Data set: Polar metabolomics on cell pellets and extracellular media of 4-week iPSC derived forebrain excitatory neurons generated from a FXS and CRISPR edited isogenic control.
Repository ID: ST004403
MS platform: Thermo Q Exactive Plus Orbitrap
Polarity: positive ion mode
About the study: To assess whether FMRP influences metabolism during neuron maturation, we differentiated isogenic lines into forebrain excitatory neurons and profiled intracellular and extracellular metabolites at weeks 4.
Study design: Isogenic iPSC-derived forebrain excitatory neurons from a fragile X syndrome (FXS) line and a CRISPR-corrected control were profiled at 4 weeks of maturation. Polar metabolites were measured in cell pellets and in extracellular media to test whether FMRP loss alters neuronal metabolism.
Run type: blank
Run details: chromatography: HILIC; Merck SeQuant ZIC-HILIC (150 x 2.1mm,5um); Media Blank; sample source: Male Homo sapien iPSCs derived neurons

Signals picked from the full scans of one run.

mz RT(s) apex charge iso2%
123.056 16 1.6e6 - -
136.062 16 1.5e6 - -
98.072 20 1.4e6 - -
88.076 46 3.6e6 - -
116.071 46 2.2e6 - -
88.076 55 3.4e6 - -
74.097 58 2.9e6 - -
88.076 65 3.7e6 - -
171.149 72 2.7e6 - -
171.149 81 2.7e6 - -
88.076 90 3.6e6 - -
74.097 104 3.3e6 - -
171.149 106 2.9e6 - -
130.159 107 2.4e6 - -
88.076 108 4.1e6 - -
171.113 108 2.0e6 - -
116.144 110 2.1e6 1 -
100.113 110 1.1e6 - -
104.107 117 9.0e5 - -
97.077 118 3.5e6 1 -
73.077 118 3.2e6 1 -
112.087 118 1.8e6 - -
124.087 118 1.3e6 - -
127.087 118 1.1e6 - -
111.092 118 9.8e5 - -
393.286 120 6.5e6 1 -
620.437 120 4.1e6 1 9
576.411 120 4.0e6 1 7
664.463 120 3.7e6 1 9
532.385 120 3.6e6 1 -
376.259 120 3.3e6 1 -
708.489 120 2.9e6 1 11
488.358 120 2.7e6 1 -
293.191 120 2.5e6 2 -
752.515 120 1.9e6 1 13
444.332 120 1.4e6 1 -
796.542 120 1.3e6 1 -
449.312 120 1.1e6 1 27
387.180 121 5.6e7 1 4
404.207 121 3.0e7 1 4
136.062 121 1.0e7 - -
432.238 121 9.9e6 1 -
105.070 121 6.4e6 - -
267.123 121 4.2e6 1 -
121.065 121 2.8e6 - -
415.211 121 1.2e6 1 -
118.065 121 1.1e6 - -
369.170 121 1.1e6 - -
243.183 123 3.2e6 2 -
97.029 124 2.7e6 1 -
470.078 124 1.1e6 - -
98.985 126 6.4e6 - -
856.316 126 1.8e6 1 -
119.035 126 1.5e6 - -
137.059 126 1.2e6 - -
288.253 126 1.1e6 - -
470.143 127 9.5e8 1 4
206.104 127 1.2e8 1 -
939.279 127 7.4e7 1 11
136.062 127 6.3e7 1 -
265.047 127 4.1e7 1 2
97.029 127 4.1e6 1 -
176.995 127 3.7e6 1 -
104.364 127 3.6e6 - -
207.101 127 2.0e6 1 -
117.535 127 2.0e6 - -
104.475 127 1.3e6 - -
71.048 127 1.1e6 - -
160.062 127 9.7e5 - -
140.011 130 4.5e6 - -
71.049 130 8.9e5 - -
470.069 130 8.9e5 - -
240.180 131 2.4e6 - -
470.199 131 9.3e5 - -
492.125 135 2.0e6 1 -
961.261 135 1.3e6 1 11
230.248 138 1.3e6 1 -
226.180 141 4.3e6 1 -
244.191 141 2.7e6 1 -
309.148 142 6.7e6 1 4
343.295 142 1.9e6 1 -
156.138 144 1.7e6 1 -
400.101 145 2.6e7 1 -
98.072 145 3.0e6 - -
344.228 145 9.5e5 - -
221.170 147 1.9e6 2 -
300.202 147 8.9e5 - -
302.196 148 1.2e7 1 2
116.071 148 2.1e6 - -
313.096 150 2.0e6 1 -
239.149 150 2.0e6 1 7
192.160 150 9.3e5 1 -
122.072 151 1.9e6 - -
195.123 151 1.6e6 - -
100.112 151 1.3e6 - -
114.066 151 1.2e6 - -
74.061 151 1.1e6 - -
136.087 151 1.1e6 - -
118.087 151 9.1e5 - -
98.072 152 4.2e6 1 -
110.072 152 1.9e6 1 -
140.082 152 1.3e6 1 -
101.071 152 1.2e6 - -
88.076 154 4.6e6 - -
130.159 154 2.3e6 - -
127.087 154 1.5e6 1 -
99.056 154 1.1e6 - -
114.092 155 3.9e6 1 -
131.118 155 3.4e6 1 -
171.149 155 3.0e6 - -
124.087 155 1.6e6 - -
422.083 155 1.1e6 1 -
90.092 155 1.0e6 - -
113.071 155 9.4e5 - -
98.072 161 3.5e6 - -
255.145 161 9.8e5 1 -
124.087 164 1.5e6 - -
242.284 164 9.1e5 1 -
72.081 165 1.3e6 - -
178.123 174 2.2e6 - -
175.087 174 1.9e6 1 -
110.072 175 1.7e6 - -
206.139 175 1.0e6 1 -
224.114 177 1.3e7 1 -
73.077 177 4.3e6 - -
140.082 177 1.2e6 - -
154.072 178 1.5e6 1 -
123.055 182 6.1e6 1 -
116.071 182 1.9e6 - -
127.087 182 1.3e6 - -
355.063 187 2.7e6 1 5
208.154 187 1.0e6 1 -
73.077 188 5.1e6 1 -
130.159 188 2.0e6 - -
101.071 188 1.2e6 - -
100.112 188 1.2e6 - -
202.180 191 5.6e6 1 -
124.059 191 5.1e6 1 -
79.022 191 3.9e6 1 5
123.056 192 7.7e7 1 -
72.081 198 1.3e6 - -
167.093 199 8.5e6 1 -
97.076 202 4.6e6 1 -
73.077 202 4.1e6 - -
98.072 202 3.7e6 - -
112.087 202 2.3e6 - -
111.092 202 2.3e6 - -
113.108 202 2.1e6 - -
110.072 202 2.1e6 - -
124.087 202 1.9e6 1 -
83.061 202 1.8e6 - -
127.087 202 1.3e6 - -
101.071 202 1.2e6 - -
99.056 202 1.1e6 - -
136.087 202 1.1e6 - -
100.112 202 1.1e6 - -
118.087 202 9.3e5 1 -
131.118 204 3.1e6 - -
122.072 204 1.9e6 - -
116.071 204 1.9e6 - -
140.082 204 1.2e6 - -
125.082 205 1.1e6 - -
124.087 207 1.7e6 - -
72.081 211 1.4e6 - -
101.071 212 9.9e5 - -
136.087 214 1.0e6 - -
74.097 217 4.2e6 - -
134.060 217 1.9e6 - -
128.954 217 9.8e5 - -
170.081 222 2.0e8 1 -
134.060 222 4.6e6 1 -
98.072 222 2.9e6 - -
112.087 222 2.2e6 - -
127.087 222 1.2e6 - -
125.082 222 1.1e6 1 -
124.076 222 1.0e6 1 10
140.082 222 1.0e6 - -
101.071 222 9.0e5 1 -
152.071 224 2.5e7 1 -
170.073 225 1.3e6 - -
110.072 227 1.1e6 - -
100.112 228 1.0e6 - -
123.055 229 1.6e6 - -
226.119 229 1.5e6 1 -
114.092 229 1.0e6 - -
88.076 232 4.3e6 - -
74.097 235 4.7e6 - -
73.077 235 4.2e6 - -
112.087 235 1.9e6 - -
124.087 239 1.2e6 - -
128.954 241 1.0e6 - -
88.076 242 4.1e6 - -
150.113 242 2.8e6 1 -
74.097 251 5.0e6 - -
110.072 260 1.3e6 - -
74.097 261 5.0e6 - -
122.071 261 1.4e6 - -
136.062 262 2.0e6 - -
140.082 262 8.9e5 - -
220.118 264 1.2e7 1 1
127.087 264 1.0e6 - -
242.100 267 1.1e6 1 -
245.095 270 1.2e6 - -
127.087 270 1.1e6 - -
97.076 274 3.4e6 - -
130.159 274 1.9e6 - -
98.072 275 2.6e6 - -
113.108 275 2.5e6 1 -
111.092 275 2.2e6 1 -
114.066 275 2.0e6 - -
124.087 275 1.5e6 - -
127.087 275 1.2e6 - -
74.097 278 5.3e6 - -
103.055 278 2.5e6 - -
130.159 278 1.7e6 - -
97.076 280 2.6e6 - -
110.072 280 1.5e6 - -
100.112 280 1.3e6 - -
107.049 282 4.3e6 - -
91.055 282 2.3e6 - -
166.101 282 1.4e6 - -
103.055 284 4.7e7 - -
213.098 284 1.3e6 - -
345.087 284 9.1e5 - -
244.098 285 1.4e6 - -
140.082 285 1.2e6 - -
214.091 285 1.0e6 - -
166.016 285 9.8e5 - -
350.120 285 9.5e5 - -
166.081 287 5.6e6 - -
166.073 287 2.4e6 - -
191.089 287 1.2e6 - -
328.139 287 9.9e5 - -
120.081 288 8.8e8 1 -
103.055 288 5.4e7 1 -
144.081 288 2.7e7 1 -
131.049 288 8.9e6 1 -
91.055 288 5.2e6 1 -
172.106 288 3.0e6 - -
126.101 288 2.3e6 - -
148.076 288 2.2e6 - -
102.047 288 1.6e6 - -
119.073 288 1.3e6 - -
172.076 288 1.0e6 - -
166.086 289 1.1e9 1 -
121.084 289 7.8e7 1 -
118.065 289 2.7e7 1 9
149.060 289 1.1e7 1 -
210.050 289 4.9e6 - -
167.083 289 4.6e6 - -
188.068 289 2.1e6 - -
387.194 289 1.5e6 1 -
105.070 289 1.1e6 - -
207.113 291 8.1e6 1 -
120.093 291 1.2e6 - -
190.086 292 9.5e6 - -
120.076 292 5.2e6 - -
166.077 292 2.9e6 - -
161.108 292 1.8e6 - -
121.078 294 3.2e6 - -
166.075 294 1.6e6 - -
120.074 294 1.1e6 - -
166.019 294 1.0e6 - -
294.155 297 4.6e6 1 -
156.077 297 9.3e5 - -
212.095 298 1.6e7 - -
171.113 298 3.6e6 - -
276.144 298 1.7e6 - -
121.078 298 1.6e6 - -
316.136 298 1.0e6 - -
234.077 299 3.4e6 - -
116.071 299 2.3e6 - -
250.051 299 1.1e6 1 -
253.122 299 1.1e6 - -
136.076 299 1.0e6 - -
98.072 301 2.1e6 - -
74.097 302 5.6e6 1 -
88.076 302 4.5e6 - -
72.081 305 1.9e6 - -
115.123 305 9.6e5 - -
139.123 305 9.1e5 - -
86.097 306 5.4e6 - -
116.071 306 2.4e6 1 -
90.092 306 8.9e5 - -
113.108 308 2.8e6 - -
98.072 309 2.2e6 - -
111.092 309 1.7e6 1 7
104.071 311 1.1e6 1 -
122.071 311 1.1e6 - -
114.066 311 1.0e6 - -
74.097 314 5.4e6 - -
132.106 314 9.7e5 - -
133.105 315 1.2e7 - -
222.116 315 6.5e6 - -
171.113 315 3.5e6 - -
124.087 315 3.5e6 - -
221.092 315 1.4e6 1 -
132.107 315 1.3e6 - -
86.097 316 8.7e7 1 -
283.070 316 9.8e5 - -
261.088 318 1.1e7 1 5
277.062 318 3.9e6 1 9
139.119 318 1.9e6 - -
297.159 318 1.1e6 - -
244.129 318 8.9e5 1 -
88.076 319 4.0e6 - -
500.190 319 9.3e5 - -
124.087 321 4.1e6 - -
737.285 321 3.9e6 - -
168.077 321 2.0e6 - -
95.061 321 8.9e5 - -
975.383 322 1.0e6 1 -
73.077 324 2.0e6 - -
83.061 324 1.2e6 - -
460.215 324 1.1e6 - -
284.164 325 8.0e6 1 -
450.193 326 1.3e6 - -
132.102 328 2.7e8 - -
239.223 328 1.5e6 - -
86.092 328 1.1e6 - -
239.155 328 8.9e5 - -
715.303 329 1.2e7 1 20
239.106 331 1.9e9 1 4
477.205 331 2.4e8 1 8
240.104 331 1.1e7 - -
132.097 331 3.4e6 - -
953.401 331 2.1e6 1 34
87.094 331 1.0e6 - -
86.094 332 1.9e6 - -
99.091 332 1.8e6 - -
132.094 332 1.5e6 - -
370.200 333 6.1e7 1 5
133.105 333 4.0e7 - -
239.118 333 8.5e6 - -
80.050 333 1.6e6 - -
174.132 333 9.3e5 - -
132.097 335 4.1e6 - -
239.122 335 3.9e6 - -
239.086 335 2.8e6 - -
152.037 335 1.2e6 - -
132.087 335 9.2e5 - -
239.129 336 2.8e6 - -
239.144 336 1.8e6 - -
239.138 336 1.3e6 - -
132.102 338 6.6e8 1 -
86.097 338 3.4e8 1 -
173.129 338 7.3e6 - -
239.079 338 3.2e6 - -
239.126 339 1.7e6 - -
132.098 340 3.5e6 - -
86.097 342 2.8e8 - -
131.118 342 5.0e6 - -
146.060 342 4.6e6 - -
132.092 342 1.3e6 - -
132.110 342 1.0e6 - -
388.157 343 4.3e6 1 14
74.061 343 9.3e5 - -
150.058 345 7.9e7 1 5
133.032 345 2.5e7 1 5
104.053 345 7.7e6 1 6
74.097 345 4.7e6 - -
130.159 345 3.0e6 1 -
102.055 345 1.6e6 - -
87.027 345 9.0e5 - -
188.071 346 1.3e8 1 1
205.097 346 1.2e8 1 -
443.196 346 2.2e7 1 4
146.060 346 5.9e6 - -
737.286 346 3.7e6 1 17
118.065 346 3.4e6 1 -
144.081 346 3.0e6 - -
280.139 346 2.6e6 - -
147.113 346 2.6e6 1 -
132.081 346 2.4e6 1 -
156.072 346 2.1e6 - -
262.128 346 1.7e6 - -
515.161 346 1.1e6 - -
86.094 346 9.4e5 - -
159.092 347 3.3e6 - -
139.050 347 1.5e6 - -
170.060 347 1.3e6 - -
499.187 349 6.1e6 1 7
127.087 349 2.0e6 1 -
104.071 349 9.4e5 - -
302.114 350 1.1e6 1 -
277.062 352 5.3e6 1 9
261.088 353 1.4e7 1 4
138.055 353 1.4e6 - -
139.050 355 6.7e6 1 -
111.092 355 1.4e6 - -
88.076 357 4.1e6 - -
115.123 357 1.2e6 - -
283.070 357 1.1e6 1 -
249.061 357 1.0e6 - -
86.097 360 1.5e7 - -
72.081 360 1.9e6 - -
123.056 360 1.3e6 - -
139.123 360 8.9e5 - -
88.076 363 4.2e6 - -
97.076 365 1.2e6 - -
